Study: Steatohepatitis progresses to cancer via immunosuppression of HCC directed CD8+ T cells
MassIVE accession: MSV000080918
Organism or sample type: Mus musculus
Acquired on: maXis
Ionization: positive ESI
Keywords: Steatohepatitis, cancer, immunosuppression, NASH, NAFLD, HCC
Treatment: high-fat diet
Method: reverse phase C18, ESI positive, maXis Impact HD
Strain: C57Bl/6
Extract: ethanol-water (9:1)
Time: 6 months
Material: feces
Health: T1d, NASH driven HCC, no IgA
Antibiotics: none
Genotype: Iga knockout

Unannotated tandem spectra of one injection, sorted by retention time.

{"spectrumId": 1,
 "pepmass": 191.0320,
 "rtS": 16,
 "masses": [191.036,122.925,174.999,84.085,168.017,167.012,106.052,125.994,162.043,149.010,164.022,132.100,134.020,173.087,174.011,152.031,180.011],
 "heights": [100,20,8,6,6,6,5,5,5,4,4,4,4,3,3,3,3]}

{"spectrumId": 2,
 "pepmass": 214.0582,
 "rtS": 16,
 "masses": [214.059,143.996,110.070,108.035,145.003,117.024,125.988,197.054,203.035,162.029,162.004,164.020,192.053,162.043,178.060],
 "heights": [100,11,8,7,6,6,5,4,4,4,4,4,3,3,3]}

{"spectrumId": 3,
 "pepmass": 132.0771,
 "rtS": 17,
 "masses": [86.098,132.077,90.057,87.101],
 "heights": [100,31,6,3]}

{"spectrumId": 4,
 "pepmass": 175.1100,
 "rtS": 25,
 "masses": [159.077,129.100,116.073,118.088,130.094,165.008,110.033,129.058,84.045,103.051,157.092,112.021,147.111,113.067,132.959,155.978,158.094,100.991,133.965,147.997,86.094,130.049],
 "heights": [100,44,39,24,15,14,12,12,11,11,11,10,10,9,9,9,9,8,7,6,6,6]}

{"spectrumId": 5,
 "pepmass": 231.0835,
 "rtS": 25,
 "masses": [231.082,100.079,132.101,150.973,188.035,173.994,169.140,86.090,190.963,163.939,187.025,116.002,186.003,118.090,171.936,116.931,175.023,115.086,152.074,184.095],
 "heights": [100,28,24,15,11,11,11,10,10,9,9,9,9,9,9,8,7,7,7,5]}

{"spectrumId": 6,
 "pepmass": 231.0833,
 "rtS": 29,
 "masses": [231.084,86.097,128.066,189.003,132.100,185.130,203.023,173.098,132.081,224.871,154.082,186.120,208.981,141.955,156.067,184.999,212.960,213.077,228.042,117.968,188.211,175.108,112.043,126.956,227.962,187.782],
 "heights": [100,35,12,12,11,10,9,8,7,7,7,7,7,6,6,6,6,6,6,5,5,5,5,4,4,3]}

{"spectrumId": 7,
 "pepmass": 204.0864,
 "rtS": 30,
 "masses": [118.088,186.077,86.098,126.057,138.058,132.101,187.092,150.971,102.056,102.038,98.062,144.062,124.036,159.110,158.101,145.927,84.048,147.114,169.067,201.070,141.009],
 "heights": [100,74,57,42,39,38,37,35,27,26,25,24,23,23,22,21,20,18,18,18,16]}

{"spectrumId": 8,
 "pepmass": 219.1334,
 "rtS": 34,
 "masses": [219.131,86.099,195.015,134.103,177.003,130.058,159.026,209.022,75.065,152.970,162.007,87.101,178.932,118.087,125.983,167.024,147.113,200.967,148.053,185.101,217.090,164.985,194.995,102.060,175.092,188.062,201.142,159.074],
 "heights": [100,22,19,18,18,16,15,14,13,13,13,12,12,11,11,11,11,11,10,10,10,9,9,9,9,9,9,8]}

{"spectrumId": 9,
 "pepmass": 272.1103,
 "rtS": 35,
 "masses": [272.108,231.081,211.948,215.140,143.081,226.146,195.096,211.029,201.001,173.079,232.030,169.134,86.097,122.066,188.060,194.099,232.004,263.023],
 "heights": [100,15,12,10,9,9,8,8,7,6,6,5,5,5,5,4,4,3]}

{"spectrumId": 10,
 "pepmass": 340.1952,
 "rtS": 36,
 "masses": [132.102,86.097,159.030,280.119,311.190,194.925,329.198,323.141,338.194,163.083,138.094,315.029,167.034,97.104,314.881,199.172,330.141,153.040,266.020,294.031,314.203,134.110,176.096,210.050,239.138,275.106,133.108,147.078],
 "heights": [100,17,11,9,8,8,7,7,7,6,6,6,6,6,6,5,5,5,5,5,5,5,5,5,5,5,5,5]}

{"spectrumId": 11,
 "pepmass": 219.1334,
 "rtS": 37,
 "masses": [219.131,132.103,173.124,86.099,84.961,149.002,84.081,158.062,177.011,203.083,155.109,207.126,100.982,130.988,176.988,200.041,190.979,201.148,168.979,175.025,195.019,128.068,201.126],
 "heights": [100,23,20,19,18,12,11,10,10,9,9,9,8,8,8,8,8,7,7,7,7,6,6]}

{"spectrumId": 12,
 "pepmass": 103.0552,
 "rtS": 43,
 "masses": [103.056,88.029,95.051],
 "heights": [100,15,7]}
